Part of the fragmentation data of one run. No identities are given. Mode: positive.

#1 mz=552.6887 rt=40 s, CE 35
{82.945, 35}
{89.060, 100}
{101.120, 39}
{133.086, 86}
{134.831, 37}
{165.997, 38}
{177.112, 40}
{220.865, 37}
{221.139, 45}
{229.933, 31}
{292.938, 37}
{310.335, 40}
{377.071, 39}
{428.060, 35}
{429.707, 43}
{530.180, 38}

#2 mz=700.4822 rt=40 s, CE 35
{89.060, 100}
{114.109, 28}
{133.087, 85}
{143.087, 28}
{146.071, 28}
{171.797, 36}
{254.815, 28}
{274.885, 30}
{683.535, 34}

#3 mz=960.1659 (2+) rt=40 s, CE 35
{157.665, 6}
{159.665, 6}
{166.500, 6}
{166.586, 7}
{173.458, 100}
{173.467, 25}
{194.879, 7}
{228.862, 7}
{270.560, 7}
{283.930, 6}
{305.344, 9}
{344.828, 10}
{448.970, 7}
{794.579, 9}
{946.909, 11}
{1051.068, 10}
{1437.129, 8}
{1612.110, 9}
{1622.494, 9}

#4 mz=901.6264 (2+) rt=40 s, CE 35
{145.080, 8}
{155.532, 8}
{160.774, 8}
{165.804, 8}
{173.461, 100}
{189.151, 7}
{204.674, 8}
{251.584, 9}
{253.530, 9}
{261.228, 10}
{305.892, 10}
{355.860, 10}
{603.532, 17}

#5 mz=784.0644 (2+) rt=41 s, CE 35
{133.086, 11}
{157.594, 9}
{172.602, 9}
{173.458, 100}
{220.791, 9}
{239.079, 9}
{260.546, 10}
{281.030, 9}
{286.336, 8}
{348.225, 12}
{429.459, 12}
{1293.340, 12}
{1521.032, 12}
{1522.057, 20}

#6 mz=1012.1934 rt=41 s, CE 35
{110.976, 61}
{241.179, 74}
{331.964, 92}
{561.406, 71}
{640.012, 82}
{781.789, 95}
{859.583, 99}
{909.401, 100}
{994.847, 87}

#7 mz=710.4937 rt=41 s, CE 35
{87.044, 52}
{89.060, 100}
{89.096, 43}
{124.077, 50}
{133.087, 67}
{272.186, 48}
{282.250, 47}
{293.899, 45}

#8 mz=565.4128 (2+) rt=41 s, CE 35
{110.738, 9}
{114.035, 10}
{114.687, 10}
{116.603, 9}
{118.661, 10}
{120.781, 9}
{124.215, 9}
{124.305, 10}
{139.476, 10}
{173.455, 52}
{173.465, 100}
{179.186, 13}
{188.825, 13}
{214.478, 14}
{237.999, 14}
{281.114, 16}
{287.223, 15}
{287.546, 14}
{324.793, 14}
{467.728, 15}
{476.988, 18}
{558.509, 14}
{706.931, 17}

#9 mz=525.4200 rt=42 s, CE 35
{73.101, 28}
{86.864, 31}
{89.060, 100}
{98.931, 30}
{129.877, 30}
{133.086, 60}
{164.920, 58}
{170.873, 36}
{178.786, 33}
{284.870, 37}
{325.380, 48}
{525.419, 49}

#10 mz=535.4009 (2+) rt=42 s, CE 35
{107.751, 10}
{109.115, 10}
{109.263, 12}
{110.464, 10}
{122.858, 14}
{128.502, 14}
{132.665, 16}
{133.086, 54}
{139.503, 14}
{144.156, 14}
{147.330, 13}
{147.339, 30}
{147.348, 23}
{147.359, 62}
{147.369, 28}
{147.378, 21}
{147.388, 23}
{147.395, 14}
{149.662, 13}
{173.455, 31}
{173.464, 100}
{177.112, 19}
{187.194, 16}
{192.600, 14}
{211.717, 16}
{260.176, 16}
{325.079, 16}
{327.691, 15}
{389.840, 19}
{600.988, 21}
{991.910, 20}
{1005.173, 18}

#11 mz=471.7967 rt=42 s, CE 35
{89.060, 100}
{113.948, 91}
{149.152, 92}
{263.029, 89}
{305.113, 89}
{457.248, 86}

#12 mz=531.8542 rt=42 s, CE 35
{316.354, 70}
{383.134, 72}
{403.235, 96}
{430.881, 74}
{515.356, 100}
{523.181, 71}

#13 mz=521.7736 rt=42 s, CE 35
{89.060, 82}
{111.854, 60}
{133.086, 100}
{363.958, 55}

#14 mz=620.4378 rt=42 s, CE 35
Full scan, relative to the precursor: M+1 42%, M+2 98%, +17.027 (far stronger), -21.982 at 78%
{89.060, 35}
{121.065, 14}
{125.132, 10}
{133.086, 20}
{177.112, 12}
{207.842, 9}
{233.190, 19}
{277.216, 25}
{309.035, 10}
{332.714, 11}
{570.294, 11}
{581.851, 12}
{603.412, 32}
{620.442, 100}

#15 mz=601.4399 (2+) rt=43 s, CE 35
{115.069, 6}
{116.604, 8}
{131.070, 8}
{133.086, 44}
{136.243, 8}
{138.381, 7}
{173.454, 19}
{173.463, 100}
{177.112, 19}
{416.260, 14}
{417.260, 14}
{544.681, 10}
{705.345, 12}
{821.733, 10}
{903.043, 9}

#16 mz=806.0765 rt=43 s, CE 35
{89.060, 100}
{94.980, 33}
{126.865, 43}
{133.086, 66}
{153.895, 41}
{163.001, 46}
{192.199, 45}
{223.187, 47}
{273.977, 56}
{338.295, 53}
{348.993, 63}
{430.999, 55}
{603.470, 68}
{636.129, 70}

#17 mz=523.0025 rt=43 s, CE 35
{73.051, 83}
{89.060, 100}
{91.050, 76}
{103.131, 85}
{105.849, 81}
{133.086, 98}
{138.828, 83}
{141.840, 88}
{168.791, 74}
{185.086, 86}
{245.799, 75}
{247.219, 80}
{263.724, 73}
{381.148, 90}

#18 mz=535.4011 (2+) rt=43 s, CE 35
{107.112, 6}
{110.400, 6}
{113.911, 8}
{115.497, 7}
{117.997, 7}
{123.116, 8}
{133.086, 53}
{164.921, 10}
{167.283, 9}
{167.758, 9}
{173.459, 100}
{177.112, 39}
{185.415, 9}
{198.813, 9}
{236.705, 11}
{259.958, 12}
{335.486, 13}
{371.547, 12}
{452.628, 10}
{722.951, 11}

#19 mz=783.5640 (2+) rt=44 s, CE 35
{132.658, 18}
{133.086, 33}
{135.925, 19}
{142.646, 19}
{143.453, 17}
{162.195, 19}
{173.456, 100}
{173.465, 96}
{183.730, 22}
{365.131, 23}
{398.736, 25}
{420.591, 23}
{449.133, 24}
{668.824, 27}
{812.766, 25}
{1032.647, 31}
{1207.570, 27}
{1476.107, 34}
{1521.049, 36}
{1522.051, 50}
{1525.718, 29}

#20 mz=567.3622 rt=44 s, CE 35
{89.060, 100}
{124.888, 39}
{146.090, 46}
{164.920, 49}
{303.750, 45}
{332.038, 49}
{362.867, 49}
{433.222, 45}
{478.326, 48}

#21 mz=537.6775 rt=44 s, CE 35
{89.060, 100}
{123.955, 51}
{133.086, 80}
{177.112, 76}
{214.904, 41}
{218.850, 45}
{232.737, 54}
{284.932, 48}
{286.265, 45}
{385.110, 45}
{403.128, 44}

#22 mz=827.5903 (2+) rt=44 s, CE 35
{147.332, 12}
{147.341, 27}
{147.352, 33}
{147.361, 48}
{147.372, 20}
{147.381, 21}
{147.390, 14}
{159.721, 13}
{173.458, 100}
{173.467, 20}
{189.486, 14}
{201.072, 15}
{228.224, 16}
{318.469, 20}
{321.919, 18}
{479.897, 18}
{807.272, 18}
{836.937, 19}
{862.734, 20}
{1108.182, 24}
{1546.883, 21}

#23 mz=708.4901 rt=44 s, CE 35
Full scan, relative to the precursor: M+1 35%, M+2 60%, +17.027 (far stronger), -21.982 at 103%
{89.060, 41}
{94.872, 14}
{118.089, 15}
{133.087, 18}
{376.873, 16}
{383.144, 25}
{406.410, 15}
{439.206, 33}
{495.270, 100}
{521.024, 17}
{551.333, 45}
{607.396, 40}
{663.457, 44}
{691.469, 24}
{708.499, 53}

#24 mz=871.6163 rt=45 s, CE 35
{91.936, 45}
{108.139, 62}
{114.843, 53}
{122.105, 59}
{124.830, 68}
{185.127, 91}
{210.841, 77}
{222.857, 88}
{334.268, 81}
{411.481, 87}
{756.294, 100}
{837.110, 93}

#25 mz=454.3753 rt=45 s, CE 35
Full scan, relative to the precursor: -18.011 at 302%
{82.979, 45}
{86.988, 43}
{89.060, 100}
{114.058, 56}
{145.938, 41}
{223.097, 45}

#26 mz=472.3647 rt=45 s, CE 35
{87.044, 9}
{99.453, 6}
{108.511, 6}
{119.893, 6}
{173.454, 23}
{173.463, 100}
{174.469, 6}
{240.486, 7}
{400.829, 6}

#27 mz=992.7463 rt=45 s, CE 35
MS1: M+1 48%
{109.143, 50}
{117.118, 54}
{151.009, 66}
{153.157, 62}
{167.933, 73}
{221.906, 66}
{552.263, 100}

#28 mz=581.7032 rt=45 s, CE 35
{89.060, 100}
{133.086, 100}
{193.992, 73}
{311.702, 80}
{398.017, 75}
{418.979, 71}

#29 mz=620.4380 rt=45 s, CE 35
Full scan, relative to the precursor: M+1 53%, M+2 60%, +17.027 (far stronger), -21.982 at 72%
{87.044, 8}
{89.060, 22}
{121.065, 11}
{133.086, 27}
{146.159, 10}
{190.170, 8}
{233.190, 15}
{277.217, 23}
{283.117, 10}
{285.998, 10}
{396.789, 10}
{541.049, 9}
{603.409, 33}
{620.442, 100}

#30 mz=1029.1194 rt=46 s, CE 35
{115.992, 59}
{131.948, 60}
{132.003, 57}
{162.164, 73}
{196.005, 76}
{338.930, 87}
{391.470, 100}
{475.056, 93}

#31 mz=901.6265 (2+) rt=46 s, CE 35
{145.858, 15}
{146.640, 10}
{149.942, 11}
{158.963, 12}
{173.463, 100}
{183.415, 11}
{241.314, 14}
{277.366, 13}
{289.698, 11}
{409.143, 13}
{444.858, 14}
{496.026, 13}
{510.335, 15}
{603.537, 27}
{605.009, 15}
{867.785, 16}
{878.190, 12}
{964.119, 14}
{966.416, 13}
{1314.595, 15}
{1348.693, 15}
{1698.755, 18}

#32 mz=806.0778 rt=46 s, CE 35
{89.060, 100}
{92.046, 38}
{95.100, 34}
{133.086, 92}
{177.112, 60}
{373.007, 70}
{389.364, 70}
{581.228, 92}
{608.109, 69}
{642.993, 79}

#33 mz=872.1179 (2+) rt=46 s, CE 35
{142.713, 12}
{144.212, 10}
{147.329, 10}
{147.338, 13}
{147.348, 24}
{147.357, 40}
{147.367, 17}
{147.377, 11}
{147.387, 14}
{148.918, 11}
{148.943, 14}
{149.113, 10}
{153.340, 12}
{156.518, 11}
{157.210, 11}
{170.686, 11}
{173.236, 10}
{173.462, 100}
{201.862, 11}
{233.232, 12}
{359.252, 16}
{407.327, 15}
{419.044, 16}
{419.210, 14}
{544.765, 17}
{547.571, 15}
{968.474, 19}

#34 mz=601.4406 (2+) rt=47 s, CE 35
{111.947, 5}
{116.771, 6}
{118.888, 5}
{133.086, 39}
{144.016, 6}
{144.277, 6}
{173.462, 100}
{175.724, 7}
{177.112, 15}
{180.774, 7}
{187.861, 7}
{207.247, 7}
{234.796, 8}
{378.661, 8}
{399.903, 8}
{517.566, 8}
{802.979, 8}
{937.950, 8}
{966.721, 10}

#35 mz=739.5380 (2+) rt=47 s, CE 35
{133.011, 6}
{133.086, 9}
{148.256, 6}
{173.462, 100}
{177.265, 6}
{181.171, 6}
{262.560, 7}
{285.776, 7}
{288.712, 7}
{318.988, 9}
{360.564, 7}
{724.193, 8}
{852.344, 8}
{1076.979, 9}
{1434.015, 11}
{1435.022, 9}

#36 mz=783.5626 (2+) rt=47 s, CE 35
{133.351, 4}
{135.903, 5}
{138.691, 4}
{140.399, 4}
{146.933, 5}
{163.476, 5}
{173.461, 100}
{197.935, 6}
{229.094, 6}
{255.716, 7}
{288.884, 6}
{305.342, 7}
{307.120, 6}
{308.435, 7}
{319.719, 7}
{474.536, 7}
{693.986, 7}
{760.116, 7}
{806.075, 7}
{1048.760, 7}
{1051.170, 8}
{1147.979, 7}
{1521.078, 10}

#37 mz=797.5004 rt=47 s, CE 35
{89.060, 62}
{97.044, 50}
{126.009, 63}
{131.932, 64}
{145.104, 76}
{163.932, 81}
{207.832, 93}
{209.755, 82}
{239.985, 92}
{241.998, 86}
{345.993, 89}
{370.930, 88}
{459.445, 100}
{553.332, 95}
{562.585, 87}

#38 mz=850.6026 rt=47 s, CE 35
{89.060, 50}
{98.098, 54}
{104.040, 63}
{114.122, 55}
{120.137, 66}
{133.086, 98}
{160.896, 72}
{172.150, 72}
{191.241, 79}
{196.024, 74}
{230.075, 78}
{235.045, 85}
{243.307, 84}
{270.336, 86}
{327.020, 94}
{468.412, 91}
{657.930, 100}
{849.011, 93}

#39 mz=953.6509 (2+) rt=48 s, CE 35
{151.457, 11}
{155.939, 11}
{173.461, 100}
{201.040, 11}
{202.052, 11}
{215.333, 14}
{236.485, 14}
{250.018, 14}
{320.661, 14}
{589.285, 17}
{968.840, 15}
{1047.639, 16}
{1193.477, 15}
{1591.757, 16}
{1767.560, 16}

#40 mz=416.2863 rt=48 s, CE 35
{89.060, 100}
{92.015, 45}
{94.089, 49}
{138.075, 45}
{146.856, 52}
{161.161, 47}
{164.921, 54}
{259.793, 51}
{301.678, 48}
{364.337, 57}
{371.229, 54}

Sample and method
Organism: Homo sapiens
Instrument: Obitrap ID-X Tribrid
Method: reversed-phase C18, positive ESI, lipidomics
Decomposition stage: Fresh
Clinical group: deceased body donor
Time: 2-10 days (fresh, pre-placement)
Material: tibial bone
Data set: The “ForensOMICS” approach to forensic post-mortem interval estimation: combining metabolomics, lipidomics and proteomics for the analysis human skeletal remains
